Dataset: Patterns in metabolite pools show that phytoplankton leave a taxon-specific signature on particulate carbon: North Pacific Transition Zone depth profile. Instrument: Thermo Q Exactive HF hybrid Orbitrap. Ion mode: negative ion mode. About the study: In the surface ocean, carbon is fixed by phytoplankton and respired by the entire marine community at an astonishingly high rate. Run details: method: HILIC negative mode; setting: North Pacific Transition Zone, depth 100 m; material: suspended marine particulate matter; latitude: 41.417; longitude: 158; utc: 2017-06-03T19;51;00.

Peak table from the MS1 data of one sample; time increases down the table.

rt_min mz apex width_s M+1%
0.08 72.008 4.4e5 5 -
0.08 112.003 4.4e5 4 -
0.08 116.034 3.4e5 4 -
0.08 143.034 3.2e5 15 -
0.08 185.082 3.2e5 5 -
0.08 165.041 3.0e5 3 -
0.08 128.034 2.7e5 4 -
0.08 124.040 2.6e5 7 -
0.08 141.019 2.3e5 4 -
0.08 127.014 2.3e5 4 -
0.08 87.019 2.1e5 6 -
0.08 122.024 2.0e5 3 -
0.10 61.003 4.5e5 10 -
0.10 102.055 3.7e5 11 -
0.10 103.003 3.7e5 7 -
0.10 98.966 3.6e5 4 -
0.10 130.014 1.0e5 6 -
0.13 165.019 3.4e5 9 -
0.13 129.018 1.9e5 8 -
0.13 118.941 1.7e5 8 -
0.15 377.984 3.5e5 11 -
0.15 356.905 3.5e5 5 -
0.15 256.927 3.2e5 6 -
0.15 115.939 1.2e5 5 -
0.16 484.851 4.1e5 5 -
0.16 312.915 3.9e5 5 -
0.16 190.955 3.8e5 6 -
0.16 140.977 3.8e5 5 -
0.16 145.983 3.6e5 4 -
0.16 546.826 3.6e5 5 -
0.16 96.987 3.4e5 7 -
0.16 378.887 3.3e5 5 -
0.16 84.990 3.3e5 9 -
0.16 250.037 2.9e5 64 -
0.16 150.962 2.7e5 8 -
0.16 202.953 2.5e5 5 -
0.16 440.887 2.0e5 8 -
0.16 130.930 1.9e5 18 -
0.16 718.762 1.8e5 5 -
0.16 82.960 1.4e5 5 -
